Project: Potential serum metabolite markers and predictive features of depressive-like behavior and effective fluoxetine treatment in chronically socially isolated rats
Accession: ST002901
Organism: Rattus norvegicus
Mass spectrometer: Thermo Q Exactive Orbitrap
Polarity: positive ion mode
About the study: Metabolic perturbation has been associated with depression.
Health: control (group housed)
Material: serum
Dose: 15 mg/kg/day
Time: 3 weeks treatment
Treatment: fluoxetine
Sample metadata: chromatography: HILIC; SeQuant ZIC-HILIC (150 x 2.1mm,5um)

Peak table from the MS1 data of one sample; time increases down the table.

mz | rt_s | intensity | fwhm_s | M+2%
174.1274 | 539 | 1.1e5 | 20 | -
578.4163 | 543 | 9.7e5 | 13 | -
380.2551 | 543 | 9.4e5 | 13 | -
217.0967 | 543 | 9.3e5 | 13 | -
90.0912 | 543 | 7.0e5 | 17 | -
114.0911 | 543 | 2.4e5 | 33 | -
60.4805 | 546 | 1.3e6 | 20 | -
536.3704 | 546 | 9.4e5 | 10 | -
223.1072 | 546 | 7.5e5 | 13 | -
124.9995 | 546 | 3.7e5 | 13 | -
140.0104 | 546 | 3.5e5 | 17 | -
145.0969 | 546 | 1.8e5 | 20 | -
98.9840 | 546 | 1.7e5 | 23 | -
542.3232 | 549 | 1.1e6 | 13 | -
156.0713 | 549 | 1.0e6 | 17 | -
131.0908 | 549 | 8.5e5 | 20 | -
508.3391 | 553 | 1.6e6 | 13 | -
478.3272 | 553 | 1.3e6 | 13 | -
130.0831 | 553 | 7.6e5 | 13 | -
502.3277 | 553 | 3.8e5 | 23 | -
71.0712 | 553 | 2.3e5 | 20 | -
71.0721 | 553 | 1.7e5 | 13 | -
124.0832 | 556 | 1.5e6 | 16 | -
102.0548 | 556 | 9.4e5 | 13 | -
124.3340 | 556 | 4.2e5 | 16 | -
110.5215 | 556 | 1.6e5 | 30 | -
86.0934 | 556 | 1.2e5 | 13 | -
141.1020 | 559 | 9.8e4 | 33 | -
146.1173 | 563 | 1.4e6 | 13 | -
229.1541 | 563 | 1.2e6 | 10 | -
506.3594 | 563 | 1.2e6 | 20 | -
380.2548 | 563 | 1.0e6 | 29 | -
204.1226 | 563 | 9.4e5 | 16 | -
90.0912 | 563 | 7.0e5 | 13 | -
74.0963 | 563 | 4.7e5 | 13 | -
195.1233 | 563 | 3.8e5 | 10 | -
382.2706 | 563 | 3.8e5 | 26 | -
540.3651 | 563 | 2.8e5 | 13 | -
127.0724 | 563 | 2.2e5 | 13 | -
814.6839 | 563 | 1.9e5 | 32 | -
811.6656 | 563 | 1.1e5 | 19 | -
222.1136 | 563 | 9.5e4 | 19 | -
783.5682 | 563 | 9.1e4 | 29 | -
122.0962 | 563 | 8.5e4 | 36 | -
512.3335 | 566 | 1.3e6 | 16 | -
120.1017 | 566 | 9.3e5 | 16 | -
124.0997 | 566 | 5.6e5 | 13 | -
111.0551 | 566 | 3.0e5 | 13 | -
810.5975 | 566 | 2.3e5 | 29 | -
130.1588 | 566 | 2.2e5 | 36 | -
264.2677 | 566 | 1.7e5 | 29 | -
218.1381 | 566 | 1.6e5 | 16 | -
817.7026 | 566 | 1.5e5 | 19 | -
102.1275 | 566 | 1.1e5 | 36 | -
144.0651 | 569 | 6.0e5 | 16 | -
328.1379 | 569 | 4.5e5 | 23 | -
129.1020 | 569 | 3.8e5 | 13 | -
66.0338 | 569 | 1.6e5 | 166 | -
184.9327 | 569 | 1.3e5 | 13 | -
223.9879 | 569 | 1.1e5 | 32 | -
60.0807 | 569 | 7.8e4 | 29 | -
180.0861 | 572 | 1.3e6 | 19 | -
266.0738 | 572 | 1.3e6 | 10 | -
378.1593 | 572 | 1.0e6 | 16 | -
102.0911 | 572 | 9.0e5 | 13 | -
150.1122 | 572 | 7.2e5 | 19 | -
74.0599 | 572 | 7.0e5 | 13 | -
221.0914 | 572 | 4.9e5 | 13 | -
88.0504 | 572 | 4.8e5 | 13 | -
142.0859 | 572 | 4.6e5 | 19 | -
359.1026 | 572 | 4.5e5 | 13 | -
85.0282 | 572 | 4.3e5 | 19 | -
357.1057 | 572 | 3.0e5 | 16 | -
146.0806 | 572 | 2.4e5 | 36 | -
83.0657 | 572 | 1.7e5 | 62 | -
516.1150 | 572 | 1.3e5 | 19 | -
118.0799 | 576 | 1.3e6 | 9 | -
145.0491 | 576 | 3.0e5 | 19 | -
154.9898 | 576 | 2.6e5 | 26 | -
310.1273 | 576 | 2.6e5 | 19 | -
130.0495 | 576 | 2.0e5 | 13 | -
130.0648 | 576 | 1.4e5 | 26 | -
76.0755 | 579 | 1.2e6 | 16 | -
213.9822 | 579 | 1.1e6 | 19 | -
80.0493 | 579 | 1.1e6 | 13 | -
123.0963 | 579 | 1.0e6 | 16 | -
131.0893 | 579 | 1.0e6 | 9 | -
64.0158 | 579 | 9.4e5 | 35 | -
277.0882 | 579 | 9.3e5 | 16 | -
219.1331 | 579 | 7.5e5 | 19 | -
249.0079 | 579 | 7.5e5 | 13 | -
576.3275 | 579 | 7.3e5 | 9 | -
758.5664 | 579 | 5.0e5 | 29 | -
592.3224 | 579 | 4.9e5 | 9 | -
105.0421 | 579 | 4.7e5 | 42 | -
786.5975 | 579 | 4.2e5 | 26 | -
114.0912 | 579 | 4.1e5 | 19 | -
203.0519 | 579 | 3.9e5 | 22 | -
133.0605 | 579 | 3.4e5 | 16 | -
245.1488 | 579 | 3.1e5 | 29 | -
782.5657 | 579 | 3.0e5 | 26 | -
279.1329 | 579 | 2.3e5 | 19 | -
127.0385 | 579 | 2.2e5 | 19 | -
297.1435 | 579 | 2.0e5 | 26 | -
230.1380 | 579 | 1.9e5 | 22 | -
79.0415 | 579 | 1.8e5 | 19 | -
83.0658 | 579 | 1.7e5 | 16 | -
142.0645 | 579 | 1.6e5 | 26 | -
148.0599 | 579 | 1.3e5 | 19 | -
383.1145 | 579 | 1.2e5 | 16 | -
383.2736 | 579 | 1.1e5 | 29 | -
378.2392 | 579 | 1.1e5 | 32 | -
280.1376 | 579 | 1.1e5 | 26 | -
138.9948 | 579 | 9.8e4 | 32 | -
126.0659 | 582 | 5.5e5 | 19 | -
60.0556 | 582 | 5.3e5 | 9 | -
180.1004 | 582 | 2.2e5 | 32 | -
225.0863 | 582 | 1.2e5 | 78 | -
128.1065 | 582 | 8.1e4 | 32 | -
143.0811 | 585 | 6.2e5 | 13 | -
140.1066 | 585 | 5.1e5 | 13 | -
315.1109 | 585 | 4.7e5 | 13 | -
112.1118 | 585 | 3.3e5 | 13 | -
413.1365 | 588 | 8.9e5 | 16 | -
247.1281 | 588 | 7.4e5 | 19 | -
245.1601 | 592 | 4.3e5 | 13 | -
79.0060 | 592 | 1.8e5 | 16 | -
340.0462 | 595 | 1.5e6 | 22 | -
554.0555 | 595 | 7.5e5 | 16 | -
446.0522 | 595 | 5.9e5 | 19 | -
283.0490 | 595 | 4.2e5 | 19 | -
499.0534 | 595 | 4.0e5 | 22 | -
287.0430 | 595 | 3.9e5 | 19 | -
448.0487 | 595 | 3.8e5 | 22 | -
874.0708 | 595 | 3.7e5 | 13 | 58
144.1211 | 595 | 3.6e5 | 19 | -
873.0718 | 595 | 3.6e5 | 16 | -
550.0604 | 595 | 3.3e5 | 16 | -
79.2282 | 595 | 2.5e5 | 13 | -
821.0655 | 595 | 1.7e5 | 13 | -
105.0899 | 595 | 1.7e5 | 16 | -
823.0641 | 595 | 1.4e5 | 13 | -
179.0401 | 598 | 1.7e6 | 22 | -
177.0431 | 598 | 1.5e6 | 22 | -
707.0737 | 598 | 1.3e6 | 19 | -
552.0587 | 598 | 1.1e6 | 16 | -
144.0926 | 598 | 1.1e6 | 19 | -
553.0573 | 598 | 1.1e6 | 16 | -
144.1109 | 598 | 9.9e5 | 19 | -
336.0520 | 598 | 9.5e5 | 22 | -
285.0460 | 598 | 8.1e5 | 19 | -
301.2110 | 598 | 8.1e5 | 13 | -
721.0522 | 598 | 7.7e5 | 19 | -
342.0432 | 598 | 5.6e5 | 22 | -
551.0600 | 598 | 5.6e5 | 19 | -
283.1616 | 598 | 5.2e5 | 19 | -
181.0371 | 598 | 4.9e5 | 22 | -
555.0534 | 598 | 4.8e5 | 16 | -
393.0487 | 598 | 4.6e5 | 19 | -
444.0549 | 598 | 4.5e5 | 19 | -
88.0634 | 598 | 4.4e5 | 22 | -
391.0521 | 598 | 4.3e5 | 19 | -
556.0517 | 598 | 4.0e5 | 16 | -
872.0731 | 598 | 3.7e5 | 16 | -
497.0559 | 598 | 3.3e5 | 19 | -
71.0369 | 598 | 3.1e5 | 13 | -
723.0498 | 598 | 2.4e5 | 13 | -
607.0561 | 598 | 2.1e5 | 16 | -
79.4502 | 598 | 2.0e5 | 16 | -
605.0569 | 598 | 2.0e5 | 13 | -
450.0460 | 598 | 1.7e5 | 13 | -
503.0474 | 598 | 1.6e5 | 13 | -
606.0590 | 598 | 1.4e5 | 13 | -
74.0963 | 601 | 8.2e5 | 16 | -
180.0861 | 604 | 1.5e6 | 16 | -
378.1595 | 604 | 1.4e6 | 16 | -
84.0806 | 604 | 1.3e6 | 94 | -
127.0754 | 604 | 1.0e6 | 9 | -
275.1956 | 604 | 9.3e5 | 16 | -
160.0751 | 604 | 8.4e5 | 13 | -
156.0740 | 604 | 6.5e5 | 9 | -
164.0700 | 604 | 5.5e5 | 16 | -
67.0416 | 604 | 4.9e5 | 29 | -
144.0807 | 604 | 4.1e5 | 29 | -
295.1280 | 607 | 6.7e5 | 13 | -
85.0282 | 607 | 3.6e5 | 19 | -
156.0416 | 611 | 7.5e5 | 13 | -
110.0201 | 611 | 6.2e5 | 16 | -
154.9898 | 611 | 4.2e5 | 19 | -
138.9949 | 611 | 3.9e5 | 23 | -
121.0807 | 614 | 1.3e6 | 10 | -
157.0969 | 614 | 8.1e5 | 10 | -
98.0599 | 614 | 1.7e5 | 16 | -
486.1963 | 614 | 1.4e5 | 16 | -
74.0963 | 617 | 6.1e5 | 13 | -
128.0702 | 617 | 4.2e5 | 49 | -
68.0495 | 617 | 3.9e5 | 13 | -
257.0210 | 617 | 3.8e5 | 13 | -
245.1600 | 617 | 3.0e5 | 13 | -
146.0808 | 617 | 2.8e5 | 49 | -
